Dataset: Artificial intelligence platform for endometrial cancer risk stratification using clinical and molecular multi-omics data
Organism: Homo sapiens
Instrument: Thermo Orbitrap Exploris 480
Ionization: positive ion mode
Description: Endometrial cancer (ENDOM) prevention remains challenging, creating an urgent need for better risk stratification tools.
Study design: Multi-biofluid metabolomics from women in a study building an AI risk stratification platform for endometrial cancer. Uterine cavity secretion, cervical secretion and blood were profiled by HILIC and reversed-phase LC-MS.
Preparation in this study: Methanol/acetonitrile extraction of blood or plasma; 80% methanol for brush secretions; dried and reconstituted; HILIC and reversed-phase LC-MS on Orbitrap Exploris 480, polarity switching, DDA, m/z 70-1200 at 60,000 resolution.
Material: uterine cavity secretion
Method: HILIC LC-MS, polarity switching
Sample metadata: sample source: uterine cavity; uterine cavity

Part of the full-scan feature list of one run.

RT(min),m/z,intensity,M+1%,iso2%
3.78,653.871,1.4e6,-,-
3.78,490.290,1.1e6,31,-
3.78,520.317,1.1e6,-,-
3.78,667.898,8.8e5,59,-
3.78,656.906,7.8e5,69,-
3.78,506.264,7.5e5,-,-
3.78,85.028,7.2e5,-,-
3.78,492.249,6.6e5,-,-
3.78,347.160,5.8e5,-,-
3.78,516.249,5.0e5,-,-
3.78,97.040,4.8e5,-,-
3.78,522.257,4.6e5,-,-
3.78,479.229,4.4e5,-,-
3.78,445.269,3.8e5,-,-
3.78,73.936,3.8e5,-,-
3.79,675.884,2.3e6,46,-
3.79,476.275,2.2e6,26,-
3.79,302.064,1.5e6,-,-
3.79,300.217,1.2e6,18,-
3.79,297.124,9.5e5,-,-
3.79,436.282,8.9e5,-,-
3.79,275.143,7.8e5,-,-
3.79,410.290,6.7e5,23,-
3.79,698.899,6.6e5,-,-
3.79,283.108,6.4e5,-,-
3.79,198.076,6.4e5,-,-
3.79,298.097,4.2e5,-,-
3.79,266.054,4.2e5,-,-
3.80,498.257,6.5e5,30,-
3.80,514.231,5.1e5,-,-
3.82,388.306,4.0e6,24,-
3.82,85.029,1.0e6,-,-
3.82,229.144,9.5e5,-,-
3.82,686.349,4.0e5,-,-
3.83,386.290,2.8e6,27,-
3.83,414.300,2.0e6,30,-
3.83,678.918,7.3e5,65,-
3.83,562.347,6.5e5,57,-
3.83,452.277,6.2e5,43,-
3.83,458.624,6.0e5,68,-
3.83,449.624,4.4e5,-,-
3.83,536.335,4.3e5,51,-
3.83,708.362,4.1e5,-,-
3.84,697.897,1.6e6,77,-
3.84,174.103,5.9e5,-,-
3.84,236.186,5.1e5,-,-
3.84,689.524,4.4e5,-,-
3.84,672.526,4.2e5,-,-
3.84,440.314,3.9e5,-,-
3.85,384.274,1.8e6,-,-
3.85,464.299,1.1e6,66,-
3.85,135.092,1.0e6,-,-
3.85,155.129,1.0e6,-,-
3.85,689.911,7.2e5,77,-
3.85,277.212,5.7e5,-,-
3.85,479.643,5.2e5,-,-
3.85,473.300,5.1e5,77,-
3.86,116.107,2.6e6,-,-
3.86,719.910,1.6e6,81,-
3.86,478.975,1.4e6,-,-
3.86,111.092,9.2e5,-,-
3.86,722.387,4.4e5,95,-
3.87,711.923,5.3e5,87,-
3.87,730.374,5.2e5,72,-
3.87,576.128,3.9e5,-,-
3.88,159.028,2.6e6,-,-
3.88,313.052,2.0e6,-,-
3.88,138.043,1.4e6,-,-
3.88,329.026,1.4e6,-,-
3.88,293.075,6.5e5,-,-
3.88,733.936,5.5e5,63,-
3.89,269.088,4.2e6,-,-
3.89,537.169,1.9e6,19,-
3.89,493.650,1.5e6,56,-
3.89,332.097,1.3e6,-,-
3.89,619.088,9.7e5,27,-
3.89,479.311,7.2e5,-,-
3.89,487.975,5.7e5,65,-
3.89,310.046,4.7e5,-,-
3.89,256.002,4.4e5,-,-
3.89,597.106,4.4e5,-,-
3.89,218.046,4.1e5,-,-
3.90,540.366,2.1e6,32,19
3.90,196.064,1.5e6,-,-
3.90,741.923,1.4e6,68,-
3.90,603.115,1.2e6,22,-
3.90,700.931,6.9e5,58,-
3.90,286.140,5.6e5,-,-
3.90,101.107,5.4e5,-,-
3.90,240.028,4.5e5,-,-
3.90,217.155,4.4e5,-,-
3.90,175.002,4.4e5,-,-
3.92,575.125,1.5e6,-,-
3.92,581.133,1.3e6,26,-
3.92,373.306,1.2e6,-,-
3.92,175.071,1.1e6,-,-
3.92,246.124,5.5e5,-,-
3.92,195.123,4.3e5,-,-
3.92,112.059,3.9e5,-,-
3.93,508.660,1.0e6,-,-
3.93,584.356,7.8e5,65,-
3.93,722.945,6.3e5,65,-
3.93,270.092,5.6e5,-,-
3.94,360.274,4.3e6,22,5
3.94,309.042,3.5e6,-,-
3.94,138.022,1.9e6,-,-
3.94,212.092,8.3e5,-,-
3.94,755.477,4.2e5,-,-
3.95,358.259,2.8e6,23,-
3.95,606.370,1.2e6,78,-
3.95,138.055,8.5e5,-,-
3.95,210.110,6.5e5,-,-
3.95,576.084,6.5e5,-,-
3.95,232.118,4.0e5,-,-
3.96,628.383,2.0e6,55,-
3.96,538.348,1.0e6,29,-
3.96,502.650,6.5e5,-,-
3.96,264.040,6.3e5,-,-
3.96,135.003,6.3e5,-,-
3.96,227.128,6.2e5,-,-
3.96,508.995,5.1e5,48,-
3.96,597.856,4.8e5,-,-
3.96,170.118,4.3e5,-,-
3.96,142.123,3.9e5,-,-
3.97,274.202,3.6e6,15,-
3.97,240.102,2.2e6,16,-
3.97,523.001,1.7e6,-,-
3.97,508.326,1.2e6,-,-
3.97,763.936,1.2e6,61,-
3.97,744.958,7.8e5,57,-
3.97,766.971,6.0e5,-,-
3.97,141.139,5.3e5,-,-
3.97,246.134,5.2e5,-,-
3.97,334.274,4.5e5,-,-
3.97,83.720,4.5e5,-,-
3.98,247.013,2.4e6,-,-
3.98,263.197,1.4e6,19,-
3.98,523.670,7.4e5,-,-
3.98,425.322,5.4e5,23,-
3.98,586.406,4.6e5,-,-
3.98,619.870,4.0e5,62,-
3.98,86.166,3.9e5,-,-
3.99,176.128,8.0e5,-,-
3.99,221.034,6.1e5,-,-
4.00,188.128,1.0e6,-,-
4.00,130.086,7.5e5,-,-
4.00,517.326,5.0e5,78,-
4.00,85.065,4.8e5,-,-
4.00,767.472,4.4e5,-,-
4.00,356.243,4.0e5,-,-
4.02,534.317,1.7e6,31,-
4.02,523.336,1.2e6,-,-
4.02,785.949,9.4e5,73,-
4.02,84.045,6.7e5,-,-
4.02,641.882,4.2e5,68,-
4.03,287.101,4.0e6,15,-
4.03,186.113,3.6e6,12,-
4.03,265.119,2.3e6,14,-
4.03,537.677,1.8e6,106,-
4.03,650.396,1.7e6,70,-
4.03,303.074,1.5e6,16,-
4.03,130.050,9.2e5,-,-
4.03,550.290,8.7e5,24,-
4.03,165.066,5.6e5,-,-
4.03,163.050,4.9e5,-,-
4.03,532.001,4.6e5,84,-
4.03,788.984,4.0e5,75,-
4.04,84.081,4.5e6,6,-
4.04,192.160,1.3e6,11,-
4.04,102.091,1.3e6,-,-
4.04,100.076,1.2e6,-,-
4.04,807.962,1.0e6,99,-
4.04,129.102,8.1e5,-,-
4.04,630.433,5.3e5,48,-
4.05,829.976,1.1e6,92,-
4.05,180.102,5.8e5,-,-
4.06,552.352,2.2e6,77,-
4.06,672.409,1.6e6,65,-
4.06,265.105,6.5e5,-,-
4.06,284.186,6.4e5,-,-
4.06,852.991,5.6e5,-,-
4.06,822.434,5.1e5,42,-
4.06,546.677,4.7e5,81,-
4.06,663.896,4.2e5,55,-
4.07,134.027,3.1e6,7,6
4.07,88.022,2.7e6,-,-
4.07,842.527,1.9e6,-,-
4.07,276.102,6.9e5,19,-
4.07,561.352,5.0e5,82,-
4.07,674.459,4.8e5,36,-
4.08,567.028,2.3e6,92,-
4.09,841.524,4.2e6,88,-
4.09,843.029,7.9e5,-,-
4.09,74.060,7.7e5,-,-
4.09,330.227,6.4e5,-,-
4.10,272.186,1.5e6,15,-
4.10,851.988,1.0e6,85,-
4.10,174.039,8.4e5,-,-
4.10,152.057,8.1e5,-,-
4.10,190.013,6.6e5,-,-
4.10,704.887,4.1e5,64,-
4.12,863.537,3.9e6,92,-
4.12,581.703,2.4e6,85,-
4.12,158.129,2.3e6,-,-
4.12,694.422,2.0e6,60,-
4.12,191.049,1.4e6,-,-
4.12,874.002,1.1e6,73,-
4.12,576.028,4.9e5,69,-
4.13,85.029,3.3e6,5,-
4.13,885.550,3.1e6,85,-
4.13,201.112,1.7e6,10,-
4.13,716.435,1.7e6,71,-
4.13,896.015,6.4e5,118,-
4.13,718.486,4.9e5,47,-
4.13,132.102,4.7e5,-,-
4.14,596.378,2.4e6,82,-
4.14,282.168,1.1e6,-,-
4.14,233.186,9.3e5,-,-
4.14,590.703,5.3e5,-,-
4.14,223.094,4.7e5,-,-
4.15,219.171,3.9e6,-,-
4.15,430.222,8.2e5,-,-
4.16,611.054,2.0e6,91,-
4.16,146.027,8.7e5,-,-
4.17,907.563,2.4e6,93,-
4.17,738.448,1.3e6,79,-
4.17,762.511,4.2e5,48,-
4.18,760.461,1.1e6,84,-
4.18,149.019,8.6e5,-,-
4.19,625.729,1.7e6,102,-
4.19,929.577,1.6e6,85,-
4.19,87.092,7.9e5,-,-
4.19,918.028,4.8e5,80,-
4.19,220.174,4.2e5,-,-
4.20,640.404,1.3e6,97,-
4.20,142.086,5.6e5,-,-
4.20,940.041,3.8e5,98,-
4.22,951.589,1.1e6,84,-
4.22,782.475,8.5e5,76,-
4.22,541.421,5.8e5,34,-
4.22,120.102,4.3e5,-,-
4.22,283.115,4.2e5,-,-
4.22,414.300,4.1e5,-,-
4.23,427.274,5.6e5,27,-
4.24,340.142,8.1e5,16,-
4.24,973.603,7.1e5,101,-
4.24,362.124,6.4e5,-,-
4.25,655.080,1.1e6,89,-
4.25,144.066,1.1e6,-,-
4.25,665.245,9.1e5,41,-
4.25,158.154,6.9e5,-,-
4.26,687.227,6.7e5,34,-
4.27,160.133,1.0e6,-,-
4.27,669.755,7.4e5,102,-
4.27,804.488,5.0e5,103,-
4.27,996.117,4.6e5,25,-
4.28,263.139,2.6e6,14,-
4.28,619.164,1.2e6,42,-
4.28,645.167,6.0e5,48,-
4.28,285.121,5.2e5,-,-
4.28,296.116,4.6e5,-,-
4.29,252.171,1.1e6,16,-
4.29,570.282,1.0e6,36,-
4.29,367.280,6.8e5,26,-
4.29,301.095,4.2e5,-,-
4.30,86.097,1.2e6,-,-
4.30,318.098,1.0e6,13,-
4.30,684.430,8.1e5,74,-
4.30,995.616,4.7e5,58,-
4.30,134.032,4.0e5,-,-
4.30,826.501,3.9e5,72,-
4.32,280.155,4.0e6,16,-
4.32,526.314,2.0e6,29,6
4.32,244.093,9.4e5,-,-
4.32,548.297,9.3e5,33,-
4.32,343.184,8.1e5,19,-
4.32,666.434,7.7e5,46,-
4.32,178.144,6.4e5,-,-
4.32,128.082,6.3e5,-,-
4.32,699.106,5.0e5,101,-
4.32,568.264,4.4e5,32,-
4.32,321.202,4.3e5,-,-
4.33,524.298,2.0e6,26,-
4.33,546.282,1.5e6,33,-
4.33,141.113,7.9e5,-,-
4.34,282.049,4.7e6,11,8
4.34,583.255,1.8e6,34,-
4.34,384.169,1.2e6,16,-
4.34,500.179,9.0e5,33,-
4.34,144.138,8.0e5,-,-
4.34,339.289,6.8e5,28,-
4.34,328.296,5.1e5,21,-
4.34,605.237,4.9e5,-,-
4.35,306.102,2.2e6,17,-
4.35,185.165,2.0e6,12,-
4.35,478.197,1.5e6,31,-
4.35,264.108,1.4e6,9,-
4.35,406.151,7.2e5,-,-
4.35,184.073,5.7e5,-,-
4.35,422.124,4.4e5,-,-
4.36,428.195,1.8e6,20,-
4.36,332.243,1.7e6,25,-
4.36,85.028,1.5e6,-,-
4.36,130.097,9.5e5,-,-
4.36,450.177,6.1e5,32,-
4.36,678.434,4.2e5,39,-
4.36,274.072,3.9e5,-,-
4.37,319.165,1.2e6,16,-
4.37,466.151,5.8e5,-,-
4.38,652.418,5.3e5,24,-
4.39,118.086,2.0e6,-,-
4.39,472.221,1.9e6,17,-
4.39,603.293,1.8e6,-,-
4.39,361.274,8.5e5,32,-
4.39,643.285,8.5e5,36,-
4.39,510.177,4.7e5,-,-
4.39,246.187,4.6e5,-,-
4.39,494.203,4.5e5,-,-
4.40,583.324,2.3e6,31,7
4.40,341.305,2.1e6,22,-
4.40,623.317,1.1e6,25,-
4.40,621.303,6.2e5,33,-
4.40,645.299,5.5e5,37,-
4.42,581.308,5.0e5,-,-
4.42,565.314,4.1e5,35,-
4.43,85.029,3.4e6,-,-
4.43,516.247,1.7e6,21,-
4.43,268.152,1.1e6,13,-
4.43,209.079,4.3e5,-,-
4.43,554.203,3.8e5,-,-
4.44,187.097,1.7e6,9,-
4.44,560.273,1.3e6,31,-
4.44,638.403,1.2e6,35,-
4.44,579.293,4.1e5,30,-
4.44,199.181,3.9e5,-,-
4.45,636.387,9.7e5,39,-
4.46,604.298,1.0e6,35,-
4.46,226.082,6.5e5,-,-
4.47,555.293,3.9e5,35,-
4.48,644.494,1.5e6,35,-
4.48,600.468,1.5e6,36,-
4.48,688.521,1.3e6,-,-
4.48,556.442,1.2e6,38,-
4.48,776.573,1.2e6,-,-
4.48,648.326,8.1e5,30,-
4.48,71.060,6.2e5,-,-
4.49,610.372,1.6e6,32,7
4.49,274.165,5.2e5,-,-
4.50,315.134,7.7e5,18,-
4.50,326.146,5.4e5,-,-
4.52,129.102,6.2e5,-,-
4.52,692.352,4.5e5,43,-
4.53,194.104,6.9e5,-,-
4.55,120.080,4.3e6,-,-
4.55,302.196,3.7e6,18,-
4.55,126.066,1.1e6,-,-
4.55,110.071,9.9e5,-,-
4.55,180.102,6.9e5,-,-
4.56,229.064,1.4e6,9,-
4.56,319.063,5.0e5,-,-
4.57,237.117,9.8e5,-,-
4.57,186.076,7.4e5,-,-
4.58,281.107,4.5e6,13,6
4.58,244.155,3.4e6,17,-
4.58,226.024,1.1e6,-,-
4.58,204.087,8.4e5,-,-
4.58,647.271,7.7e5,35,-
4.58,626.326,6.0e5,28,-
4.58,198.043,5.0e5,-,-
4.58,227.103,4.6e5,-,-
4.58,310.133,4.6e5,-,-
4.58,509.335,3.9e5,-,-
4.59,260.054,4.0e6,9,8
4.59,210.050,3.3e6,10,-
4.61,131.049,1.6e6,12,-
4.61,252.171,1.4e6,17,-
4.61,616.177,1.1e6,-,-
4.61,303.089,5.7e5,-,-
4.61,269.107,5.7e5,-,-
4.62,89.035,1.7e6,-,-
4.62,107.049,1.3e6,9,-
4.62,144.113,1.1e6,-,-
4.62,130.098,8.9e5,-,-
4.62,458.348,7.3e5,42,-
4.62,162.113,4.3e5,-,-
4.63,146.060,4.1e6,10,-
4.63,118.065,2.9e6,9,-
4.63,149.060,2.7e6,12,-
4.63,249.061,1.7e6,14,-
4.63,144.081,1.1e6,-,-
4.63,170.060,1.1e6,15,-
4.63,286.090,1.0e6,12,-
4.63,91.054,9.9e5,-,-
4.63,138.055,7.3e5,-,-
4.63,265.035,6.5e5,-,-
4.63,132.081,5.4e5,-,-
4.63,631.240,4.5e5,-,-
4.64,159.092,2.6e6,13,-
4.64,196.108,1.0e6,-,-
4.65,231.091,1.6e6,12,-
